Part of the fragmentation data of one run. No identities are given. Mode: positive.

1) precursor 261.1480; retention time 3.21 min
98.9759 100
99.9808 28
121.1023 8
140.0003 21
141.0047 38
158.9956 4
159.0268 18
159.0374 4
160.0005 18
160.0361 22
173.1366 14
178.0465 9
200.0580 20
201.0673 20
220.1648 5
227.1604 11
244.2059 67

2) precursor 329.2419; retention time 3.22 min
57.0702 1
72.0987 2
81.0781 1
83.0881 1
95.0843 2
98.9847 29
174.9922 14
176.9926 5
228.2007 2
251.0031 7
252.9967 13
311.3343 3
312.2945 3
312.3284 5
313.1453 3
329.2422 100

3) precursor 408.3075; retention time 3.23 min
81.0196 17
94.0270 7
136.0729 4
150.0879 6
164.1040 8
178.1193 10
192.1349 7
206.1502 13
220.1666 11
221.1745 77
222.1823 4
236.1605 5
248.1609 5
249.1691 4
249.2049 5
250.1772 100
266.1720 29
278.2086 5
294.1672 6
362.3014 38
408.3089 43

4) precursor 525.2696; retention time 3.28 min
139.0519 22
140.0684 6
140.1041 6
213.0063 16
282.1412 7
282.2775 9
391.2114 9
405.2289 23
405.3102 5
421.0024 18
423.2379 17
465.2477 100
525.2649 50

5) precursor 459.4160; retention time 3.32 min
74.0980 84
267.1165 5
301.1403 35
309.2701 5
399.3211 9
403.2026 9
442.3145 26
459.4117 100

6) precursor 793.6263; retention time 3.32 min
220.1657 5
221.1742 42
222.1820 4
250.1761 48
266.1721 16
362.3030 14
408.3087 100
793.6248 48

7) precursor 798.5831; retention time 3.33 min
81.0194 4
206.1513 5
220.1660 7
221.1724 41
249.1718 5
250.1770 30
266.1710 11
294.1647 6
362.3023 20
391.2829 15
408.3081 100
413.2647 57
798.5849 87

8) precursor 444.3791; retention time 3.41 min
59.0626 82
88.1132 4
185.1166 10
199.1690 4
297.2356 4
324.2310 8
362.9355 5
363.2910 7
384.2655 7
399.2510 3
409.3330 4
409.3616 5
427.3358 3
427.3751 12
444.3782 100

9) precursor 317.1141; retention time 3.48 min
86.0990 4
98.9752 7
128.9524 6
163.1115 4
172.9420 3
196.9220 5
196.9461 4
213.9661 3
214.9537 4
256.8827 5
256.9641 61
256.9971 4
257.2563 7
274.9753 18
275.0155 4
292.9793 4
299.1805 2
299.2780 6
302.1035 3
317.1136 100

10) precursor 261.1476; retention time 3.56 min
98.9756 100
99.9788 24
140.0016 20
140.9639 8
141.0048 19
158.9951 15
159.0317 20
159.9999 7
160.0361 14
178.0464 9
200.0597 5
201.0286 10
201.0638 6

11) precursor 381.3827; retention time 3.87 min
59.0626 4
88.1101 4
102.1282 81
103.1303 54
172.9478 6
260.9551 37
260.9664 15
296.9537 8
298.9489 8
304.9043 12
321.2063 14
321.2760 17
349.3156 35
363.2930 13
363.3367 26
364.3105 15
381.3780 100
381.3876 23

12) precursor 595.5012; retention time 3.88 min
210.1841 83
226.1796 5
227.2110 36
228.1983 4
418.3326 4
420.3553 9
435.3683 7
437.3741 54
453.3688 4
453.3839 4
578.4717 4
593.5997 8
595.5038 100

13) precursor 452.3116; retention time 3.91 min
88.1139 6
89.0603 5
96.9943 2
133.0861 7
177.1119 4
179.1025 1
222.1219 2
239.1495 25
250.1583 4
265.1799 29
293.1736 2
294.1822 14
310.1734 2
343.3000 4
406.3045 2
417.3322 6
434.3381 6
435.2283 2
435.2961 2
435.3665 25
450.2867 3
452.3124 100

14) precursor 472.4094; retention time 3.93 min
59.0624 31
59.0727 12
74.0978 1
81.0724 3
88.1095 8
102.1273 2
295.2942 1
369.2655 1
394.9363 6
414.2707 19
423.3457 19
455.3754 15
455.4046 8
472.4096 100

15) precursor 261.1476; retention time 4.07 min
98.9752 100
99.9790 35
140.0027 43
141.0024 16
158.9960 29
159.0318 19
159.9968 7
160.0350 38

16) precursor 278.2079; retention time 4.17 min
149.0226 100
205.0852 29
278.2092 28

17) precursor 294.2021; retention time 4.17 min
57.0716 3
131.9516 2
133.1067 4
161.0959 43
177.0926 5
203.1056 22
217.1576 2
221.1170 18
235.1775 2
248.1642 2
277.1775 9
277.2411 2
294.2046 100

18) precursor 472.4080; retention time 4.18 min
59.0632 66
95.0881 3
102.1277 8
129.0544 8
227.1991 17
391.3284 8
412.2122 3
412.8829 3
413.2595 3
414.2705 12
455.3266 5
472.4095 100

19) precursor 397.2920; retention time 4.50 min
59.0622 21
69.0727 4
83.0886 3
97.1038 5
109.1033 3
135.1133 3
155.0307 18
173.0413 22
185.1672 5
285.1667 17
296.1001 3
303.3027 3
304.3021 3
321.3142 4
322.3199 6
337.3100 6
338.3412 48
339.3445 61
365.3368 4
397.2913 100

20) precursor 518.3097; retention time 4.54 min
180.9783 21
360.3234 87
458.2903 10
518.3113 100

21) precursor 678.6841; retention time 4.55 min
305.3134 5
322.3202 11
323.3203 12
338.3425 33
339.3452 95
340.3486 100
341.0935 7
341.3512 36
678.6832 85

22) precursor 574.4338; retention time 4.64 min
102.1284 38
149.0229 2
279.1592 2
361.1934 4
417.2561 4
473.3184 10
572.5786 2
574.4374 100

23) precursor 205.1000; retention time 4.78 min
121.0289 11
148.1141 7
149.0233 100

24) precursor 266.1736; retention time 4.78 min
149.0221 71
150.0264 100
206.0943 5
266.1724 62

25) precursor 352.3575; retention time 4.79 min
55.0590 1
74.0981 17
81.0712 1
82.0680 1
100.0754 3
195.1222 1
310.3462 2
334.3174 1
335.1979 1
352.3561 100

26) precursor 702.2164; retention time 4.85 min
184.0717 22
223.0629 9
266.9968 8
281.0532 18
284.3298 100
297.0804 12
312.3233 4
312.3314 6
315.0921 5
341.0163 18
355.0683 47
371.1010 60
429.0865 48
445.1192 33
642.3065 4
667.1788 8
702.2115 84

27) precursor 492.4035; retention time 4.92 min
74.0982 13
88.1133 6
102.0915 5
102.1283 100
251.0473 21
307.1077 22
363.1682 90
419.2332 54
475.2932 78
492.4087 53

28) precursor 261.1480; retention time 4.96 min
98.9753 100
99.9770 23
116.9867 5
140.0002 15
141.0102 25
146.0981 7
147.1166 7
158.9952 13
159.0333 36
160.0370 30
178.0450 6
201.0608 4
219.1257 9
220.0606 5

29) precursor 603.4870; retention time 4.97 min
265.2502 2
266.1504 48
525.8908 3
526.9019 16
571.4737 2
585.4774 5
603.4896 100

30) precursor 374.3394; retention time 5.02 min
88.1144 2
113.0585 1
216.9500 1
255.2296 1
332.9156 2
339.2479 1
374.3378 100

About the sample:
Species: Homo sapiens
Medium: delipidated serum DMEM
Genotype: GCKR knockdown
Treatment: oleic acid
Method: QTOF positive mode
Time: 24 h
Strain: Huh7 Lok cell line
Material: cells
Dose: 200 uM
Data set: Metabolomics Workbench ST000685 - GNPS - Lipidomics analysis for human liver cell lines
